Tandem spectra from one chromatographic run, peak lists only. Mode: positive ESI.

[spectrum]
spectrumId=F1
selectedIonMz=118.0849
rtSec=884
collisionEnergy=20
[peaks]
(118.086;100)

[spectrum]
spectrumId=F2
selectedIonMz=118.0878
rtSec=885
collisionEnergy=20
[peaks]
(118.087;100)

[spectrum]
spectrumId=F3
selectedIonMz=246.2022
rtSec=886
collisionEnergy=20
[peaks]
(88.075;100)

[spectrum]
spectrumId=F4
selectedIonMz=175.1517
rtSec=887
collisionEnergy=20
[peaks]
(130.123;10)
(130.087;34)
(84.081;100)

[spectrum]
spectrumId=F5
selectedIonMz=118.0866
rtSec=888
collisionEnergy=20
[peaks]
(118.087;100)

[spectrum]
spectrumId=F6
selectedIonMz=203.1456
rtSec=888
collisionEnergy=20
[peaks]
(119.019;67)
(101.008;60)
(70.065;100)

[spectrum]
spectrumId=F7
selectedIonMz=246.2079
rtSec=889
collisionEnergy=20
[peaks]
(246.206;100)
(88.076;19)

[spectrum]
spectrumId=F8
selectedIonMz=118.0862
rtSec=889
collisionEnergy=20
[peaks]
(118.087;100)
(72.081;27)

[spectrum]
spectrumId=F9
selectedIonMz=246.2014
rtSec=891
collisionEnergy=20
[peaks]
(88.076;100)

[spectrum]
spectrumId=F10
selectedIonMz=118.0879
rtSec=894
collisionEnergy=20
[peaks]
(118.087;100)

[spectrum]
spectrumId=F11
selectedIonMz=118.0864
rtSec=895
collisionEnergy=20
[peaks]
(118.086;100)

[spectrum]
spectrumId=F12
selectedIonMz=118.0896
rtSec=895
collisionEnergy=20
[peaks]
(118.087;100)

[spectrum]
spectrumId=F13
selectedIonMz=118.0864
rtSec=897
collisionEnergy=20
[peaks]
(118.087;100)

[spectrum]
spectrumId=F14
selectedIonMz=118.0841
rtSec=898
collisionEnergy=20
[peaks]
(118.087;100)

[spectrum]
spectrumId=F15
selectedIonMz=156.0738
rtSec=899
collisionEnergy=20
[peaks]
(110.072;100)
(98.977;16)
(95.060;14)
(93.044;20)
(83.061;15)

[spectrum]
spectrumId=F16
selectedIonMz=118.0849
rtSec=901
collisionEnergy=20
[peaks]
(118.086;100)

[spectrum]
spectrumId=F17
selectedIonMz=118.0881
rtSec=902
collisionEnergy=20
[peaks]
(118.087;100)
(72.081;29)

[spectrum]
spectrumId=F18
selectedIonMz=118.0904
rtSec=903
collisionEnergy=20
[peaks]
(118.087;100)

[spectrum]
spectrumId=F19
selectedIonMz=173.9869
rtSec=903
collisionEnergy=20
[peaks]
(84.081;100)

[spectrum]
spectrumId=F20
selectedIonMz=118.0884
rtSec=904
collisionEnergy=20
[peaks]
(118.086;100)

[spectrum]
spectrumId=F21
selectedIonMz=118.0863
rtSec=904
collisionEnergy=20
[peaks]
(118.087;100)

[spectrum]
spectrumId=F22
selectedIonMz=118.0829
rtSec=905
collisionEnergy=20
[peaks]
(118.088;100)

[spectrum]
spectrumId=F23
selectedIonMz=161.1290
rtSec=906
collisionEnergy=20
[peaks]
(84.082;100)

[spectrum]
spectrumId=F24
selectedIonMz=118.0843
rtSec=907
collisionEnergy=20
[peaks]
(118.087;100)

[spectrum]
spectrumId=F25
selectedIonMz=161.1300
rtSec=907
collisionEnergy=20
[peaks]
(84.081;100)

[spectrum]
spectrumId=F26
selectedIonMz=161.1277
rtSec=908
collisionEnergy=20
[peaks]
(84.081;100)

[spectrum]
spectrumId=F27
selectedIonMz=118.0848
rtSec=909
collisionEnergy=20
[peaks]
(118.087;100)

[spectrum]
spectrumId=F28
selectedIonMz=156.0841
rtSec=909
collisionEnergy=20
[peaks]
(110.072;100)
(98.976;23)
(83.060;28)

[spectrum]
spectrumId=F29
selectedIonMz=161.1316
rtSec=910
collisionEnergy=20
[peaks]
(130.087;34)
(84.081;100)

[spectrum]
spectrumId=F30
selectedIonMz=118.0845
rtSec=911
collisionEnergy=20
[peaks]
(118.087;100)

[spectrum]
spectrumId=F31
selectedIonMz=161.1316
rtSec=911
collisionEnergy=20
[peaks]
(130.087;24)
(98.097;10)
(84.081;100)

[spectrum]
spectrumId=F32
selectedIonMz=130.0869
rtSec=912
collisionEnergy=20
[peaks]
(84.080;100)

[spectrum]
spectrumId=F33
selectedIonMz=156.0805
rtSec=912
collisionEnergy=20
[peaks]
(110.072;100)
(98.975;23)
(83.061;21)

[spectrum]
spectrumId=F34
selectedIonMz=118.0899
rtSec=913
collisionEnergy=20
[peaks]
(118.087;100)

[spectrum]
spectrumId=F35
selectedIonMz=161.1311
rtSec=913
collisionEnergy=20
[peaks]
(130.087;21)
(98.096;13)
(84.081;100)

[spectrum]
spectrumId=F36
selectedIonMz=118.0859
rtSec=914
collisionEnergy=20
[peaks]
(118.087;100)

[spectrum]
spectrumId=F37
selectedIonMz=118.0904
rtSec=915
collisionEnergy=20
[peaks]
(118.088;100)

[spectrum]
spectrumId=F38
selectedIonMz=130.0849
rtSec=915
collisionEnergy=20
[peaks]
(84.081;100)

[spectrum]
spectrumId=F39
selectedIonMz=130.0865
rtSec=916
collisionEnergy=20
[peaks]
(84.081;100)

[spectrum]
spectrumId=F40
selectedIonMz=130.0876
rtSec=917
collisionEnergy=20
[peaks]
(84.081;100)

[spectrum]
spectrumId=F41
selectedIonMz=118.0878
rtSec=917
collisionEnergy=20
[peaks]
(118.087;100)

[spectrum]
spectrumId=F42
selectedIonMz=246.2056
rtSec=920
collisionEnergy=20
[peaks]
(246.206;100)
(88.076;37)

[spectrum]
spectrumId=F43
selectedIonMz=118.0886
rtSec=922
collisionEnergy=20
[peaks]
(118.088;100)

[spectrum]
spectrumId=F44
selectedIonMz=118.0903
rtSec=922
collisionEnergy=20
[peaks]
(118.087;100)
(72.080;28)

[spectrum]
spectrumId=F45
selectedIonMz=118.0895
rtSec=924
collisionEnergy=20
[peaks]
(118.087;100)

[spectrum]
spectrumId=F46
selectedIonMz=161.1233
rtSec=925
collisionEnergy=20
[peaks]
(130.087;27)
(98.097;11)
(84.081;100)

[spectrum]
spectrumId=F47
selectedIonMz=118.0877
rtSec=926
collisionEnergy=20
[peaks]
(118.087;100)

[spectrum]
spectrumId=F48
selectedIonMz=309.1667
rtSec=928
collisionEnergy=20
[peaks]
(309.165;100)

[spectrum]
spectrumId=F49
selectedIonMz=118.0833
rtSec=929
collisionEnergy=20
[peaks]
(118.087;100)

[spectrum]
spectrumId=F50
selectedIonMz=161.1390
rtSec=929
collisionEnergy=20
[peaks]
(130.087;25)
(98.097;9)
(85.084;8)
(84.081;100)

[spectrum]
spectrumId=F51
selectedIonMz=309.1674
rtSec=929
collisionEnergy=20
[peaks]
(309.165;67)
(84.080;100)

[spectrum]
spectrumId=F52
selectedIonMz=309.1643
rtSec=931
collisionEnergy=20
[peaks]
(309.166;86)
(84.080;100)

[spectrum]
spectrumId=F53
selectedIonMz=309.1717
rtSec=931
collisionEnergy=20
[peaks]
(291.154;46)
(273.145;47)
(84.081;100)

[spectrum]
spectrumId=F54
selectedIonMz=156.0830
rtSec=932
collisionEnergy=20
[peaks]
(110.071;100)
(98.975;31)
(83.061;35)

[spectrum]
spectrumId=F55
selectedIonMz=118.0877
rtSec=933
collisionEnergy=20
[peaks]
(118.087;100)

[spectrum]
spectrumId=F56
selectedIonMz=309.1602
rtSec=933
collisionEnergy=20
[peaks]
(309.165;71)
(291.153;44)
(273.143;45)
(84.081;100)

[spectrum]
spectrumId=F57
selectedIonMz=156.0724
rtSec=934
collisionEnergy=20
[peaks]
(110.071;100)
(98.975;40)

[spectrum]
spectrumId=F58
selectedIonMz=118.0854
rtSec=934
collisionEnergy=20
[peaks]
(118.087;100)
(72.081;21)

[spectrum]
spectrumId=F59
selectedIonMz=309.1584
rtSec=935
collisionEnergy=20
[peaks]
(291.153;37)
(273.144;48)
(225.122;40)
(128.071;34)
(84.081;100)

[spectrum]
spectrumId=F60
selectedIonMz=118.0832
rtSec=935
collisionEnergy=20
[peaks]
(118.087;100)

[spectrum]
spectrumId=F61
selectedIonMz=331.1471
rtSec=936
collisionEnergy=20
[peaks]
(331.146;100)

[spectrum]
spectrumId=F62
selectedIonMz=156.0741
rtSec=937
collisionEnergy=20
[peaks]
(110.072;100)
(98.977;25)

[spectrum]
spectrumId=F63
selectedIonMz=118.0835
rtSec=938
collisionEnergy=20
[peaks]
(118.087;100)

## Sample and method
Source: Homo sapiens
Acquired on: Bruker Impact II QqTOF
Study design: Serum metabolomics of adults with NAFLD-related cirrhosis, grouped as compensated or decompensated at baseline. The study asks whether serum metabolic signatures support gut microbial signatures of hepatic decompensation.
Clinical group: compensated NAFLD-related cirrhosis
Method: HILIC; SeQuant ZIC-pHILIC Column; Bruker Impact II QqTOF
Material: serum
Sample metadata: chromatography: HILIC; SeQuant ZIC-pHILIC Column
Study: Cirrhosis-related metabolomics study
